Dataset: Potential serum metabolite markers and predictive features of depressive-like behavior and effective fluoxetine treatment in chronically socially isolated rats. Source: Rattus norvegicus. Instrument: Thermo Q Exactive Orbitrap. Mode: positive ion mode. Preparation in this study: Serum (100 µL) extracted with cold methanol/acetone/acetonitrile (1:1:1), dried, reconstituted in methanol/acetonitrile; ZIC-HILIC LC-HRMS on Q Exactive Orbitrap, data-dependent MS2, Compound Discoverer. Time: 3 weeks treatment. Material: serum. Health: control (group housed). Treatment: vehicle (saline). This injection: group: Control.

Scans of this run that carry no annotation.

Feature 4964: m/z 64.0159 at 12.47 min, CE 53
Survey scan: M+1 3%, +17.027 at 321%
56.183,69
64.018,100

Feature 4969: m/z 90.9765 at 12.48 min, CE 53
50.225,57
53.423,55
60.355,59
61.840,64
73.085,100
74.609,67
86.525,65

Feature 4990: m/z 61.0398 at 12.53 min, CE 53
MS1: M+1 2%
56.257,2
56.930,1
61.040,100

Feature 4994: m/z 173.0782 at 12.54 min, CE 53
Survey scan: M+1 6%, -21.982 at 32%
86.097,100
91.950,23
129.922,18
173.079,43

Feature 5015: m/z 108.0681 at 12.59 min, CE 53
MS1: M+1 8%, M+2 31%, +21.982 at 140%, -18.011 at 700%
59.195,96
61.669,84
82.929,99
83.481,100
89.850,97
99.757,94

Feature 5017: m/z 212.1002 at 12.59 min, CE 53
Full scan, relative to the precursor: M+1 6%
57.059,35
74.883,40
84.952,42
134.176,41
212.101,100

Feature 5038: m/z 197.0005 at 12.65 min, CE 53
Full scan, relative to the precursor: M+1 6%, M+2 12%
65.521,59
72.937,100
91.949,60
106.739,69

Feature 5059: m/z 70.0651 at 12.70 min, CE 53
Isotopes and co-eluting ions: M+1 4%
68.050,2
70.065,100

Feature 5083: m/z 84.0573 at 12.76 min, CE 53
56.050,100

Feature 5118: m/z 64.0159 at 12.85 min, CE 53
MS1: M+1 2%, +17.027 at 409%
57.300,80
64.019,100

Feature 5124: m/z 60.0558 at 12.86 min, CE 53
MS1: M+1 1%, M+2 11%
60.056,100
60.081,13

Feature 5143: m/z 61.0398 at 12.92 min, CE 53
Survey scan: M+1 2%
57.707,2
61.040,100

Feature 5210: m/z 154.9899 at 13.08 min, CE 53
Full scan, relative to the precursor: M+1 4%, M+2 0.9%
72.937,80
90.948,71
111.093,100

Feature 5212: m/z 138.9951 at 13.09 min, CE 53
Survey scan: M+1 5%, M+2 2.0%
72.937,90
74.993,74
98.103,80
107.981,69
111.895,70
121.040,100

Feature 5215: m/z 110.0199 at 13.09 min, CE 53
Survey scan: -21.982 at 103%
61.775,79
67.851,100
92.432,88

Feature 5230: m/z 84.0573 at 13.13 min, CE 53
56.050,100
58.893,14

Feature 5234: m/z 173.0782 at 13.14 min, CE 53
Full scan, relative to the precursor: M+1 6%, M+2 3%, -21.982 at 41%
55.222,27
57.443,27
61.401,28
86.097,100
91.373,32
116.165,30
132.103,44
173.079,49

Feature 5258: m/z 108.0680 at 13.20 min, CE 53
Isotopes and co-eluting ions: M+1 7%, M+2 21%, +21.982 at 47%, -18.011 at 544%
53.924,77
64.909,79
76.313,80
88.562,88
91.950,100

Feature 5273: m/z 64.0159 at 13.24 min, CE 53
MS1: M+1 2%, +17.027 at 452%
60.083,100

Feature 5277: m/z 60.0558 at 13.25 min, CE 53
60.056,100
60.081,13

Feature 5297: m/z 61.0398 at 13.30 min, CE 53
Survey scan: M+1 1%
54.955,1
54.980,1
56.672,1
61.040,100

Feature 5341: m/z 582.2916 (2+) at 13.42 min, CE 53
80.682,4
82.066,4
84.045,8
84.081,100
86.097,44
86.101,6
92.182,4
129.103,15
153.102,8
285.641,4
288.167,4
528.761,7
582.297,23
639.451,4

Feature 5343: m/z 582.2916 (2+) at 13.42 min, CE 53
80.686,5
81.674,4
84.081,100
85.084,5
85.537,5
86.097,44
88.039,5
91.948,10
91.953,10
96.630,4
129.103,20
151.038,5
582.294,20

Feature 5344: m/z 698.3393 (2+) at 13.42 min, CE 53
98.060,16
102.055,15
103.054,19
112.076,17
120.082,70
130.087,41
170.037,13
185.093,17
288.204,20
314.196,12
459.662,13
542.913,13
698.341,100
1081.175,15

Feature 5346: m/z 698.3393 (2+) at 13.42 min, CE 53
102.055,15
103.055,19
118.755,15
120.081,100
130.087,26
159.185,14
170.594,17
175.120,26
201.785,16
217.781,14
310.395,17
460.519,15
492.827,14
698.345,28

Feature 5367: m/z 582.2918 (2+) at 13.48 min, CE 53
84.045,9
84.081,100
85.084,14
86.097,60
91.951,27
129.102,18
153.103,15
161.195,8
189.089,10
356.350,10
448.015,11
462.373,9
558.367,11
937.189,13

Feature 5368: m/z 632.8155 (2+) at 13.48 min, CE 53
112.076,22
129.103,38
130.087,38
152.152,17
632.821,100
796.271,16
1062.490,17

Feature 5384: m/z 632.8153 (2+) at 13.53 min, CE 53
88.040,20
94.066,11
112.076,43
129.103,55
130.087,63
153.103,18
185.093,12
200.246,10
226.119,11
579.783,11
588.792,13
632.819,100
1062.505,15
1063.485,13

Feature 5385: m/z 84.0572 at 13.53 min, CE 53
56.002,19
56.050,100

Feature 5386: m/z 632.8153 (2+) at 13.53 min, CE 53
88.040,28
97.561,22
98.060,28
112.076,30
129.103,72
130.087,100
151.719,25
231.058,24
699.137,28
793.356,30
1173.603,31
